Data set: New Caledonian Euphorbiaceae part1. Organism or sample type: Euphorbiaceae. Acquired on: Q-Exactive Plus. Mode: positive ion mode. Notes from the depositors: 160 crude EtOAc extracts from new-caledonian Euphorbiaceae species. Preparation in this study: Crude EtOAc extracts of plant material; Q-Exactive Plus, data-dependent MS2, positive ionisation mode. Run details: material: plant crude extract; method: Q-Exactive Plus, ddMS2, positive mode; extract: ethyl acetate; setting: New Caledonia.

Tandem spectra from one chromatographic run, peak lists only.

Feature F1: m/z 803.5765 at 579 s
strong (>30%): 147.0420 290.1494 803.5797
medium (5-30%): 289.1425 536.4193
weak (<5%): 67.0552 69.0710 81.0706 93.0705 95.0860 97.8558 101.0716 107.0864 121.1016 125.0963 134.0343 146.0448 165.0914 231.1361 270.1243 291.1525 298.7664 307.1365 391.9663 452.3643 526.2903 537.2837

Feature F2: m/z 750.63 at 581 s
strong (>30%): 750.6303
weak (<5%): 53.9555 93.0705 95.0862 109.1010 119.0859 121.1013 135.1166 187.1096 235.0239 465.3564

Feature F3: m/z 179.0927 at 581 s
strong (>30%): 137.0822
medium (5-30%): 56.0138 68.0500 95.0607 97.0400 110.0717 120.0557 136.0867 138.1022 162.1025 179.0937
weak (<5%): 96.0560 97.0763 137.1063 138.0865 161.0822

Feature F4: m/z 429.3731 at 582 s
strong (>30%): 165.0910
medium (5-30%): 57.0706 71.0861 81.0704 85.1016 95.0859 149.0961 163.1116 164.0832 166.0944 177.0910 191.1064 205.1223 219.1380
weak (<5%): 63.9982 69.0705 83.0860 109.1013 137.0960 139.0753 159.1169 173.1328 175.1118 177.1273 187.1118 201.1265

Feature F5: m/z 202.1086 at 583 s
strong (>30%): 161.0820
medium (5-30%): 79.0295 93.0449 120.0557 162.0872 179.0920 202.1086
weak (<5%): 119.0604 121.0636 134.0714 159.1166 175.0974

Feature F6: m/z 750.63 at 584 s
strong (>30%): 750.6296
weak (<5%): 81.0703 95.0866 159.1172 165.0925 229.8708 465.3527 466.3629 470.2229 481.9254 537.2477 673.3270 710.2873 717.8040

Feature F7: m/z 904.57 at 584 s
strong (>30%): 493.2222 531.2393 553.2446 565.2462 579.2238 626.2746
medium (5-30%): 81.0701 169.0474 392.2169 485.2317 494.2255 503.2421 515.2421 521.2538 532.2438 547.2256 549.2545 559.2335 560.2325 566.2435 567.2548 580.2263 591.2611 592.2625 609.2640 625.2613 627.2791
weak (<5%): 69.0704 509.2162 516.2469 519.1976 523.2354 537.2470 548.2324 550.2477 554.2474

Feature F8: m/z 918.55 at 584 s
strong (>30%): 545.2176 561.2125 562.2151
medium (5-30%): 69.0705 487.2120 488.2159 489.1872 501.2300 515.2065 516.2144 517.2256 518.2314 529.2266 530.2252 533.2168 534.2214 535.2245 543.2000 546.2201 551.2313 563.2207 571.1975 579.2203 589.2055 590.2091 621.2352 622.2371
weak (<5%): 502.2267 532.2104 537.2474 544.2031 547.2250 572.1993 580.2257 839.5090 840.5040

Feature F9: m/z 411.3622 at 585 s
strong (>30%): 69.0704 83.0859 97.0650 109.0649
medium (5-30%): 55.0549 57.0705 71.0860 81.0702 97.1013 411.3618
weak (<5%): 83.0494 95.0857 107.0855 109.1012 121.1008

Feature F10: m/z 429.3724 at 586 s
strong (>30%): 165.0909
medium (5-30%): 57.0705 71.0861 81.0703 85.1016 95.0858 149.0959 163.1116 164.0830 166.0943 175.1117 177.0909 191.1064 205.1222
weak (<5%): 69.0704 83.0861 97.1014 109.1013 137.0957 139.0754 159.1163 173.1320 177.1264 187.1117 201.1271 219.1375

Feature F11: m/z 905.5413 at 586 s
strong (>30%): 549.2130
medium (5-30%): 477.1882 493.2240 503.2057 521.2170 533.2176 539.2314 550.2150 559.1948 567.2195 577.2073 578.2103 579.2230 609.2338 626.2725 627.2540
weak (<5%): 69.0705 83.0860 97.1015 491.2073 493.1855 494.2257 504.1856 505.2308 522.2242 531.1997 532.2485 534.2207 548.2406 553.2465 565.2376 566.2166 568.2271 580.2264 595.2211 610.2388

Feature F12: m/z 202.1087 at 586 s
strong (>30%): 161.0820
medium (5-30%): 93.0449 120.0557 202.1094
weak (<5%): 79.0294 119.0603 121.0634 134.0710 145.1010 159.1170 162.0870 175.0975 179.0925

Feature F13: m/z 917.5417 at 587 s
strong (>30%): 561.2134
medium (5-30%): 489.1898 515.2080 533.2181 534.2222 543.2028 545.2183 551.2302 562.2161 571.1974 579.2255 589.2069 607.2573 621.2346
weak (<5%): 69.0705 81.0704 83.0862 487.2133 505.2229 506.2285 516.2044 517.2209 532.2072 544.2075 546.2228 577.2018 578.2127 590.2128 622.2388 639.2448

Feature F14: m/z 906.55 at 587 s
strong (>30%): 549.2134 550.2165
medium (5-30%): 503.2073 504.2188 521.2183 522.2233 531.2024 533.2181 534.2222 539.2303 551.2211 559.1965 567.2217 568.2277 577.2085 578.2106 609.2338 610.2377 627.2442
weak (<5%): 69.0705 83.0859 97.1015 477.1859 478.1933 493.1883 494.1913 495.2064 505.2200 520.2067 532.2064 540.2325 560.2045 566.2126 579.2168 595.2189 628.2482

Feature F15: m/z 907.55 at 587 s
strong (>30%): 549.2125 550.2159 551.2189
medium (5-30%): 69.0702 478.1931 494.1832 503.2051 504.2127 505.2234 521.2166 522.2214 523.2272 533.2166 534.2210 535.2271 539.2315 560.1985 567.2199 568.2238 577.2076 578.2101 579.2117 609.2331 610.2371 611.2384 628.2503
weak (<5%): 81.0702 83.0858 97.1016 495.1935 532.2037 540.2355 559.1948 569.2296 596.2192 627.2409

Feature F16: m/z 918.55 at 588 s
strong (>30%): 545.2189 561.2134 562.2163 607.2562
medium (5-30%): 69.0704 487.2120 489.1854 507.2050 515.2082 516.2166 517.2279 533.2195 534.2239 535.2369 543.2051 546.2242 547.2347 548.2377 551.2318 563.2267 571.1957 572.1974 579.2200 580.2292 581.2414 589.2064 590.2130 591.2215 608.2611 621.2374 622.2387 623.2460 641.2574
weak (<5%): 83.0859 505.2188 552.2303

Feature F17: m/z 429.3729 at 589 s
strong (>30%): 165.0911
medium (5-30%): 57.0706 71.0862 85.1018 95.0860 149.0962 163.1117 164.0832 175.1119 177.0911 191.1067 205.1226 219.1380
weak (<5%): 69.0705 81.0705 83.0859 97.1015 109.1015 135.0807 137.0961 159.1167 166.0943 173.1327 177.1267 187.1120 201.1272 233.1538

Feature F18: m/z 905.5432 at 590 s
strong (>30%): 549.2131
medium (5-30%): 503.2075 521.2181 533.2178 539.2316 550.2157 559.1967 567.2231 577.2072 578.2111 609.2337 627.2452
weak (<5%): 69.0705 83.0859 477.1878 493.1776 504.1768 520.2067 522.2220 531.1996 534.2236 565.2093 566.2107 568.2292 595.2171 610.2369 626.2525

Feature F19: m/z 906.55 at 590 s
strong (>30%): 549.2133 550.2162
medium (5-30%): 69.0703 477.1931 503.2067 504.2164 521.2177 522.2224 533.2167 534.2213 539.2268 551.2185 559.2001 567.2200 568.2264 577.2072 578.2111 609.2355 610.2368 627.2470
weak (<5%): 81.0703 83.0859 97.1016 478.1967 493.1854 520.2075 531.2005

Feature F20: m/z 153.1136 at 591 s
strong (>30%): 95.0608 112.0874 136.0869 153.1133
medium (5-30%): 56.0501 59.0610 68.0499 70.0658 71.0609 85.0763 94.0653 97.0763 109.0763 110.0717 111.0802 111.0920 122.0711 135.0918
weak (<5%): 58.0658 69.0455 69.0701 72.0446 79.0544 83.0606 84.0560 87.0362 91.0826 93.0701 98.0716 107.0858 111.0676 125.0822 126.1028 135.0818

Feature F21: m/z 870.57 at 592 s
strong (>30%): 533.2550 592.2681 593.2761
medium (5-30%): 459.2180 460.2245 492.2522 519.2383 531.2398 532.2446
weak (<5%): 461.2315 491.2464 505.2175 520.2433 534.2602 560.2427 577.2442 591.2620

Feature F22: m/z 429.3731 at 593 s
strong (>30%): 165.0911
medium (5-30%): 57.0706 71.0862 81.0705 85.1017 95.0860 149.0962 163.1118 164.0833 166.0942 177.0910 191.1068 205.1225 219.1381
weak (<5%): 69.0705 83.0862 97.1016 109.1016 137.0963 159.1170 173.1325 175.1121 177.1268 187.1121 201.1274 233.1533

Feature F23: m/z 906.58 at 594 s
strong (>30%): 521.2565 533.2604 549.2522 550.2557 567.2606 577.2458 578.2484 609.2722
medium (5-30%): 69.0703 477.2292 489.2305 493.2226 494.2283 495.2413 503.2465 504.2421 522.2626 531.2357 532.2435 534.2660 539.2702 540.2634 551.2526 559.2304 560.2352 566.2551 568.2647 610.2745 627.2826 628.2888
weak (<5%): 459.2181 478.2324 502.2352 520.2425 565.2436 626.2684

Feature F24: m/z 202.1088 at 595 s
strong (>30%): 161.0823
medium (5-30%): 93.0452 120.0559 121.0639 179.0928 202.1095
weak (<5%): 79.0295 95.0607 119.0608 134.0715 145.1014 159.1172 162.0869 175.0982

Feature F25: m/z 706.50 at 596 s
strong (>30%): 439.2030 495.2658
medium (5-30%): 57.0706 383.1407 440.2060 496.2693 551.3298

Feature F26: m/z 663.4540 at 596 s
strong (>30%): 383.1404 439.2031 495.2657
medium (5-30%): 57.0706 327.0768 440.2065 496.2697
weak (<5%): 384.1448 551.3292 663.4634

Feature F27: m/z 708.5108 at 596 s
strong (>30%): 439.2028 495.2655 496.2688
medium (5-30%): 57.0705 383.1403 440.2065 497.2718 551.3278 552.3318
weak (<5%): 327.0769 384.1429 441.2100

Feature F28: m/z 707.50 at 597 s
strong (>30%): 439.2032 495.2657
medium (5-30%): 57.0706 383.1404 440.2071 496.2694 551.3287
weak (<5%): 327.0754 384.1432 552.3311

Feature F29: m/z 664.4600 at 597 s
strong (>30%): 383.1406 439.2030 440.2065 495.2657 496.2694
medium (5-30%): 57.0706 327.0777 384.1441
weak (<5%): 328.0819 441.2083 497.2706 551.3300

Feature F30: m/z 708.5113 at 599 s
strong (>30%): 439.2029 495.2655
medium (5-30%): 57.0706 383.1395 440.2065 496.2688 551.3282
weak (<5%): 384.1454 497.2747 552.3331

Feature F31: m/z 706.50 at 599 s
strong (>30%): 439.2034 495.2663
medium (5-30%): 383.1421 496.2699 551.3285
weak (<5%): 57.0707 440.2088

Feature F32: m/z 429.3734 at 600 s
strong (>30%): 165.0909
medium (5-30%): 57.0705 69.0705 71.0861 81.0703 85.1016 95.0858 149.0960 163.1116 164.0828 166.0941 175.1118 177.0908 191.1065 205.1223 219.1377
weak (<5%): 55.0548 83.0861 97.1014 109.1013 137.0959 139.0752 159.1169 173.1327 177.1266 179.1063 187.1121 189.1274 201.1271 311.2945

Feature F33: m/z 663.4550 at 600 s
strong (>30%): 383.1410 439.2031 495.2658
medium (5-30%): 57.0706 327.0767 440.2057 496.2708 663.4617
weak (<5%): 81.0703 95.0858 384.1425

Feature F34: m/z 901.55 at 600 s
strong (>30%): 563.2285 623.2492
medium (5-30%): 489.1921 564.2314 579.2621 622.2415 624.2531
weak (<5%): 69.0704 490.1977 491.2063 519.2389 549.2125 561.2101 562.2202 590.2145 605.2417

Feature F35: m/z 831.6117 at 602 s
strong (>30%): 147.0416 318.1803 831.6117
medium (5-30%): 134.0341 317.1727 319.1837 452.3609
weak (<5%): 69.0706 81.0704 93.0706 95.0862 109.1015 119.0861 121.1016 133.1014 259.1672 270.1236 311.2970 536.4220 537.4266 565.3144

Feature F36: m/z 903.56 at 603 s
strong (>30%): 563.2275 564.2313 565.2300 624.2520
medium (5-30%): 64.0318 69.0705 490.1954 491.2076 505.1798 521.2139 566.2410 580.2642 623.2473 625.2563
weak (<5%): 67.0547 71.0859 81.0702 83.0859 93.0702 95.0858 97.1015 109.1012 489.1874 492.2093 519.2052 520.2371 531.2363 549.2132 550.2106 579.2607 597.2354 606.2413 609.2614 622.2397 626.2592

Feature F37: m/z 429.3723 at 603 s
strong (>30%): 165.0910
medium (5-30%): 57.0706 69.0705 71.0862 81.0704 83.0860 85.1017 95.0859 109.1016 149.0960 163.1118 164.0831 166.0945 177.0911 191.1066 205.1222 311.2940
weak (<5%): 97.1014 123.1170 137.0959 159.1167 173.1327 175.1117 177.1277 179.1064 187.1119 189.1275 201.1274 215.1429 219.1381 233.1529

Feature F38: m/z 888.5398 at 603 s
strong (>30%): 477.1911 549.2090 581.2019 609.2550 610.2421
medium (5-30%): 478.1949 479.2064 509.2230 520.1738 521.1836 521.2126 533.2484 537.2128 538.2140 550.2284 551.2267 578.2154 580.1921 582.1978 593.2772 608.2623 611.2451
weak (<5%): 69.0705 83.0859 449.2047 475.2126 476.2174 508.1739 519.2377 522.1906 523.2296 525.2140 534.2491 535.1983 579.2529 594.2726

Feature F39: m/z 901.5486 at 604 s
strong (>30%): 563.2286 623.2491
medium (5-30%): 489.1913 564.2318 579.2625 622.2414 624.2542
weak (<5%): 67.0548 69.0704 81.0704 83.0860 95.0858 490.1948 491.2066 519.2409 549.2097 562.2208 595.2573 605.2390

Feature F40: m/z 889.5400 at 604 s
strong (>30%): 477.1909 549.2132 550.2145 551.2267 581.2009 582.2015 610.2401
medium (5-30%): 449.2032 478.1944 479.2056 509.2230 520.1735 521.1805 522.1914 525.2120 537.2123 538.2153 552.2305 578.2164 580.1923 609.2329 611.2417
weak (<5%): 69.0704 81.0702 450.2009 494.2272 507.2008 508.1738 510.2229 523.1930 535.1996 567.2252 579.2179 583.2089 583.2458 593.2509
